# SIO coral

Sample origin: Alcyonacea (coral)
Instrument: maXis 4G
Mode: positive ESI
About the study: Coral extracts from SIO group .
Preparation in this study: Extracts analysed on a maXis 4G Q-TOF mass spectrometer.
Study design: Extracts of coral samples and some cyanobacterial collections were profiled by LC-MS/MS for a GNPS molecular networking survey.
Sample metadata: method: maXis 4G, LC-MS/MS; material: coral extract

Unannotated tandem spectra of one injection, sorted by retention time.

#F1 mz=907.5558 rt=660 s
big peaks | 903.5883 592.2635 579.2207 904.5833 593.2678 565.2683 564.2668 907.5545 591.2546 625.2875

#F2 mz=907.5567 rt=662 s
big peaks | 579.2228 593.2645 903.5875 592.2588 907.5596 629.2537 580.2282 904.5934 624.2895 625.2908

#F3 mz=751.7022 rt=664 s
big peaks | 751.7006
mid-size peaks | 495.4016 497.4246 320.2185 313.3437 312.3262
small peaks | 274.2053 256.1859 498.4248 311.3218

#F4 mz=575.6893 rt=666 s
big peaks | 575.6887
mid-size peaks | 463.5106 351.3373
small peaks | 464.5107 573.7562 569.1169 507.4982 527.5948

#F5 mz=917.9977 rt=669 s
big peaks | 917.9968 579.5236
mid-size peaks | 607.5306 639.5714 565.5015 580.5272 552.5240 503.4719 885.9547 640.5743

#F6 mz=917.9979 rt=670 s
big peaks | 917.9976 579.5226
mid-size peaks | 639.5715 607.5300 565.5013 580.5278 503.4716 552.5234
small peaks | 640.5753 885.9541

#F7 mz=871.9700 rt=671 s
big peaks | 593.5455 871.9697 592.5366 533.4969 594.5487
mid-size peaks | 534.5023 595.5544
small peaks | 459.4268

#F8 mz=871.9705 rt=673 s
big peaks | 593.5445 871.9678 533.4969 592.5392 594.5472
mid-size peaks | 534.5020
small peaks | 595.5558 592.4617 593.4544

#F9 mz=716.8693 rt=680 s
big peaks | 680.8764 681.8820 716.8708
mid-size peaks | 682.8845
small peaks | 680.7050 608.6942 713.8932 683.8859

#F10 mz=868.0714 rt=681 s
big peaks | 593.5520 592.5436 533.5005
mid-size peaks | 594.5538 323.2597 362.3246
small peaks | 534.5089 334.3188 261.2299 592.4617

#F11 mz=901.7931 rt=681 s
big peaks | 591.3970 901.7921 563.3951 623.4301 592.3976 565.3747
mid-size peaks | 531.3644 624.4316 564.3973 559.3641

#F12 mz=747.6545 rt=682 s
big peaks | 511.3895 512.3921
mid-size peaks | 509.3759 747.6625
small peaks | 491.3581 493.3695 95.1080 449.3352 507.3911 510.3799

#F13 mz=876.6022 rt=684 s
big peaks | 594.2763 593.2739 872.5743 595.2798 534.2598 873.5874 533.2566
mid-size peaks | 592.2681 596.2823 815.5690

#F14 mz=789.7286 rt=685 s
big peaks | 789.7264 279.1505
mid-size peaks | 297.1626 787.7605 729.6959 786.7652 235.1485 677.5784 678.5871 674.6127

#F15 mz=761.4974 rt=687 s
big peaks | 507.2741 761.4952 508.2773
mid-size peaks | 435.2506 436.2589
small peaks | 463.2862 509.2785 507.3642 758.5638 109.0994

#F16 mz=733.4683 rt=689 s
big peaks | 733.4686 535.2714 536.2734
mid-size peaks | 507.2777
small peaks | 474.3764 731.5284 508.2764 511.2781 534.2660 508.2625

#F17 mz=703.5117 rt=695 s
big peaks | 703.5112
mid-size peaks | 591.3873 479.2614 592.3831
small peaks | 480.2695 367.1356 245.1285 328.1483 235.0612 461.2482

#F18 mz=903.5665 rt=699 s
big peaks | 903.5665 538.2574 565.2460 625.2666
mid-size peaks | 537.2493 626.2697 503.2429 566.2493 539.2595 607.2554

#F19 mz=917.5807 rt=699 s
big peaks | 917.5793 579.2595 639.2803 580.2663 565.2441
mid-size peaks | 552.2716 640.2877 607.2543 503.2438 885.5553

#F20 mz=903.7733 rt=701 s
big peaks | 903.7725 625.4101 565.3746 538.3809
mid-size peaks | 537.3732 566.3792 626.4124 607.3946 503.3598 539.3835

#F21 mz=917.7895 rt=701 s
big peaks | 917.7872 579.3945 639.4279 580.3962 607.3921 565.3731 552.3991 640.4297 885.7567
mid-size peaks | 581.3995

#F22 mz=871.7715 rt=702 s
big peaks | 593.4095 871.7740 592.4012 533.3729 594.4170
mid-size peaks | 534.3792 595.4245
small peaks | 533.2697 594.3588 535.3828

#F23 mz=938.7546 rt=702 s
big peaks | 601.3651 602.3688
mid-size peaks | 938.7600 603.3705 555.3124
small peaks | 525.3334 660.3943 604.3716 629.3607 527.3325

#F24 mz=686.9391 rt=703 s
big peaks | 686.9434 173.1542 418.3539 171.1629 530.4649 589.4606 472.3948 685.2844 341.2570 679.5876

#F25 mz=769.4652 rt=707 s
big peaks | 769.4640 515.2419
mid-size peaks | 534.2505 516.2465 533.2538 487.2479 517.2509
small peaks | 532.2340 473.1889 537.2307

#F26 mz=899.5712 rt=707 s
big peaks | 625.2643 591.2590 538.2574 565.2434 537.2458 563.2645 623.2809
mid-size peaks | 531.2388 566.2479 581.2726

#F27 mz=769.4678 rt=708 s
big peaks | 769.4673 515.2427 516.2465 533.2522
mid-size peaks | 487.2469 534.2582
small peaks | 517.2478 488.2504 473.1983 532.2438

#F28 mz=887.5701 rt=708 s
big peaks | 591.2574 887.5712 592.2592 531.2321 609.2707 610.2701
mid-size peaks | 549.2548 559.2322 608.2697 593.2632

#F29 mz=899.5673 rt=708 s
big peaks | 591.2608 623.2842 538.2562 625.2652 565.2415 563.2627 592.2609
mid-size peaks | 531.2361 503.2462 537.2454

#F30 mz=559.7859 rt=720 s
big peaks | 559.7857
small peaks | 515.5652

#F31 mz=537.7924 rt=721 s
big peaks | 537.7959 535.5302 184.2186 172.2071
mid-size peaks | 145.1726 121.1593

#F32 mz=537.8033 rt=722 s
big peaks | 537.8021
mid-size peaks | 159.1889 535.5422

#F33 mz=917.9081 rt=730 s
big peaks | 917.9072 551.4626 639.5114 579.4686 552.4693
mid-size peaks | 580.4713 607.4740 565.4462 553.4737 640.5142

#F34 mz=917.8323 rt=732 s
big peaks | 917.8319 579.4187 552.4255 639.4592 551.4174 565.3983 580.4255 607.4240
mid-size peaks | 608.4296 504.3902

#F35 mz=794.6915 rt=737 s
big peaks | 794.6909
mid-size peaks | 362.2844
small peaks | 498.3505 255.1836 456.4030 515.3020 175.1545 125.0908 169.1189 384.9876

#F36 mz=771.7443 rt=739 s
big peaks | 771.7452 515.4155 516.4206 533.4334
mid-size peaks | 168.1590 476.4754 487.4118 488.4157 517.4216 534.4369

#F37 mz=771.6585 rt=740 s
big peaks | 771.6594 515.3607 516.3657
mid-size peaks | 533.3736 534.3802 487.3582 517.3659
small peaks | 488.3585 168.1391 476.4231
